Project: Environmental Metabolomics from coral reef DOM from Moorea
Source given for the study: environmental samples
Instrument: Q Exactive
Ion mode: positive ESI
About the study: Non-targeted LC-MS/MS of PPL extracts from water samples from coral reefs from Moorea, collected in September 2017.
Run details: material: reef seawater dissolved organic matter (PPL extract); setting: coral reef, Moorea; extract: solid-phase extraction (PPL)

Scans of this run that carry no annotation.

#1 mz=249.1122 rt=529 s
| m/z | rel. int. |
|---|---|
| 95.0492 | 6 |
| 105.0699 | 2 |
| 119.0855 | 2 |
| 122.0363 | 5 |
| 123.0441 | 6 |
| 125.0597 | 3 |
| 133.1013 | 2 |
| 143.0856 | 2 |
| 147.0805 | 9 |
| 153.0547 | 12 |
| 161.0962 | 5 |
| 175.0752 | 8 |
| 179.1066 | 2 |
| 181.0496 | 2 |
| 189.0555 | 4 |
| 189.0908 | 9 |
| 189.1274 | 2 |
| 191.0701 | 3 |
| 207.1015 | 5 |
| 217.0861 | 7 |
| 218.0940 | 7 |
| 219.0653 | 3 |
| 221.1175 | 4 |
| 231.1018 | 2 |
| 231.1378 | 2 |
| 234.0887 | 23 |
| 235.0966 | 6 |
| 249.1118 | 100 |

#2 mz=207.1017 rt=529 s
| m/z | rel. int. |
|---|---|
| 87.0442 | 32 |
| 89.0598 | 6 |
| 95.0858 | 5 |
| 105.0699 | 9 |
| 107.0856 | 5 |
| 119.0857 | 9 |
| 121.0649 | 100 |
| 121.1012 | 4 |
| 133.0647 | 5 |
| 133.1009 | 10 |
| 134.0680 | 5 |
| 147.0804 | 9 |
| 147.1169 | 11 |
| 149.0961 | 4 |
| 151.0756 | 4 |
| 161.0962 | 7 |
| 161.1324 | 9 |
| 165.0913 | 4 |
| 165.1279 | 4 |
| 189.0909 | 6 |
| 189.1274 | 8 |
| 207.1005 | 14 |

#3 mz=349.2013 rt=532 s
| m/z | rel. int. |
|---|---|
| 95.0855 | 29 |
| 107.0855 | 30 |
| 119.0854 | 35 |
| 121.1012 | 28 |
| 133.1011 | 29 |
| 145.1010 | 28 |
| 157.1014 | 32 |
| 159.1169 | 32 |
| 171.1170 | 30 |
| 173.0961 | 33 |
| 183.1172 | 34 |
| 187.1119 | 30 |
| 193.0861 | 31 |
| 203.1066 | 40 |
| 211.1483 | 40 |
| 219.1018 | 44 |
| 229.1225 | 43 |
| 253.1588 | 27 |
| 257.1537 | 81 |
| 271.1359 | 36 |
| 271.1674 | 41 |
| 275.1646 | 30 |
| 285.1852 | 44 |
| 303.1952 | 39 |
| 313.1797 | 50 |
| 317.1744 | 30 |
| 331.1903 | 72 |
| 349.2010 | 100 |

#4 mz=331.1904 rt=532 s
| m/z | rel. int. |
|---|---|
| 93.0699 | 14 |
| 105.0701 | 14 |
| 107.0854 | 23 |
| 119.0855 | 16 |
| 121.1012 | 20 |
| 123.0806 | 14 |
| 131.0854 | 14 |
| 145.1013 | 17 |
| 151.0749 | 15 |
| 157.1012 | 17 |
| 171.1172 | 17 |
| 185.1325 | 16 |
| 211.1121 | 19 |
| 211.1479 | 17 |
| 213.1277 | 15 |
| 225.1277 | 14 |
| 229.1215 | 15 |
| 253.1221 | 14 |
| 267.1750 | 17 |
| 271.1330 | 17 |
| 271.1683 | 18 |
| 285.1487 | 17 |
| 285.1845 | 25 |
| 295.1689 | 23 |
| 299.1350 | 15 |
| 313.1429 | 16 |
| 313.1797 | 67 |
| 331.1899 | 100 |

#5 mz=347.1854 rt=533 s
| m/z | rel. int. |
|---|---|
| 93.0699 | 17 |
| 95.0857 | 17 |
| 105.0700 | 16 |
| 107.0856 | 28 |
| 119.0851 | 15 |
| 121.1011 | 18 |
| 133.1012 | 16 |
| 145.1014 | 22 |
| 157.1013 | 19 |
| 159.1172 | 18 |
| 171.1175 | 22 |
| 173.0958 | 16 |
| 183.1161 | 16 |
| 185.1321 | 17 |
| 187.1113 | 16 |
| 209.1327 | 22 |
| 213.1278 | 16 |
| 241.1593 | 16 |
| 269.1541 | 33 |
| 283.1695 | 21 |
| 287.1642 | 36 |
| 297.1485 | 16 |
| 301.1788 | 27 |
| 311.1629 | 22 |
| 315.1591 | 27 |
| 329.1749 | 43 |
| 329.2115 | 15 |
| 347.1852 | 100 |

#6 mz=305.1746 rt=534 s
| m/z | rel. int. |
|---|---|
| 95.0856 | 18 |
| 107.0855 | 21 |
| 109.0650 | 17 |
| 119.0856 | 21 |
| 121.1012 | 19 |
| 133.1014 | 19 |
| 145.1016 | 20 |
| 157.1015 | 26 |
| 159.1172 | 20 |
| 161.0960 | 20 |
| 171.1173 | 22 |
| 185.1321 | 17 |
| 187.1120 | 19 |
| 199.1114 | 21 |
| 199.1483 | 22 |
| 203.1068 | 19 |
| 213.1274 | 21 |
| 227.1429 | 21 |
| 231.1376 | 21 |
| 241.1590 | 18 |
| 245.1160 | 18 |
| 245.1535 | 30 |
| 259.1331 | 17 |
| 259.1689 | 29 |
| 273.1491 | 21 |
| 287.1640 | 77 |
| 287.1999 | 24 |
| 305.1741 | 100 |

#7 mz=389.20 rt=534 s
| m/z | rel. int. |
|---|---|
| 81.0701 | 13 |
| 93.0699 | 12 |
| 105.0699 | 11 |
| 107.0856 | 12 |
| 119.0858 | 14 |
| 121.0647 | 10 |
| 121.1011 | 12 |
| 123.0804 | 11 |
| 133.1014 | 11 |
| 145.1012 | 11 |
| 147.1171 | 10 |
| 157.1014 | 13 |
| 159.0805 | 11 |
| 161.0963 | 12 |
| 171.1172 | 11 |
| 197.1325 | 11 |
| 211.1118 | 10 |
| 251.1425 | 11 |
| 269.0335 | 10 |
| 269.1533 | 10 |
| 283.1695 | 10 |
| 297.1849 | 10 |
| 307.0492 | 14 |
| 311.1631 | 13 |
| 329.1750 | 13 |
| 357.1706 | 13 |
| 371.1862 | 19 |
| 389.1949 | 100 |

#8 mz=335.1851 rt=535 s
| m/z | rel. int. |
|---|---|
| 81.0702 | 23 |
| 95.0857 | 23 |
| 107.0855 | 28 |
| 109.1012 | 22 |
| 119.0856 | 38 |
| 121.0647 | 22 |
| 133.1013 | 31 |
| 145.1016 | 29 |
| 147.1170 | 24 |
| 157.1012 | 26 |
| 159.1171 | 29 |
| 171.1169 | 30 |
| 173.0811 | 24 |
| 183.1166 | 26 |
| 187.1123 | 27 |
| 229.1226 | 29 |
| 229.1587 | 24 |
| 243.1379 | 34 |
| 257.1536 | 45 |
| 261.1488 | 23 |
| 271.1691 | 33 |
| 275.1282 | 22 |
| 275.1643 | 38 |
| 289.1797 | 31 |
| 299.1640 | 28 |
| 303.1585 | 45 |
| 317.1752 | 48 |
| 335.1847 | 100 |

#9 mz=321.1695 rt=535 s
| m/z | rel. int. |
|---|---|
| 95.0853 | 26 |
| 107.0857 | 43 |
| 119.0856 | 27 |
| 121.1011 | 41 |
| 123.0803 | 32 |
| 133.1011 | 39 |
| 135.0804 | 39 |
| 145.1013 | 35 |
| 157.1007 | 25 |
| 159.1169 | 30 |
| 161.0963 | 25 |
| 167.1067 | 33 |
| 171.1169 | 25 |
| 173.0962 | 31 |
| 187.1118 | 33 |
| 201.1280 | 36 |
| 215.1437 | 26 |
| 229.1221 | 26 |
| 243.1382 | 49 |
| 257.1541 | 28 |
| 261.1491 | 42 |
| 275.1650 | 31 |
| 285.1483 | 25 |
| 285.1853 | 25 |
| 289.1432 | 30 |
| 303.1589 | 44 |
| 303.1951 | 45 |
| 321.1696 | 100 |

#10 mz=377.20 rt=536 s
| m/z | rel. int. |
|---|---|
| 95.0491 | 20 |
| 95.0855 | 26 |
| 107.0857 | 24 |
| 119.0856 | 21 |
| 133.1013 | 31 |
| 145.1013 | 20 |
| 157.1016 | 25 |
| 159.1167 | 26 |
| 161.0961 | 21 |
| 171.1173 | 25 |
| 173.0970 | 24 |
| 175.1120 | 20 |
| 187.1122 | 19 |
| 239.1437 | 20 |
| 257.1531 | 22 |
| 267.1374 | 23 |
| 271.1698 | 19 |
| 281.1537 | 29 |
| 299.1639 | 45 |
| 303.1583 | 19 |
| 313.1804 | 24 |
| 317.1757 | 28 |
| 327.1587 | 31 |
| 331.1903 | 19 |
| 341.1743 | 31 |
| 345.1691 | 35 |
| 359.1838 | 41 |
| 377.1953 | 100 |

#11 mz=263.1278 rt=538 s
| m/z | rel. int. |
|---|---|
| 95.0492 | 5 |
| 105.0700 | 2 |
| 109.0649 | 12 |
| 119.0857 | 2 |
| 133.1012 | 3 |
| 137.0597 | 2 |
| 139.0753 | 3 |
| 143.0857 | 2 |
| 147.0807 | 1 |
| 157.1011 | 2 |
| 161.0962 | 13 |
| 167.0708 | 1 |
| 175.1117 | 2 |
| 185.0962 | 2 |
| 189.0910 | 9 |
| 189.1273 | 1 |
| 203.1066 | 5 |
| 203.1426 | 1 |
| 205.0856 | 1 |
| 217.1229 | 1 |
| 221.1172 | 4 |
| 231.1016 | 5 |
| 232.1095 | 20 |
| 233.0809 | 5 |
| 245.1164 | 1 |
| 245.1531 | 1 |
| 248.1046 | 3 |
| 263.1274 | 100 |

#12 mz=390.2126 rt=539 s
| m/z | rel. int. |
|---|---|
| 83.0492 | 8 |
| 101.0596 | 16 |
| 111.0439 | 54 |
| 129.0544 | 22 |
| 147.0650 | 5 |
| 169.0858 | 18 |
| 187.0962 | 100 |
| 227.1276 | 12 |
| 245.1380 | 8 |
| 373.1855 | 77 |
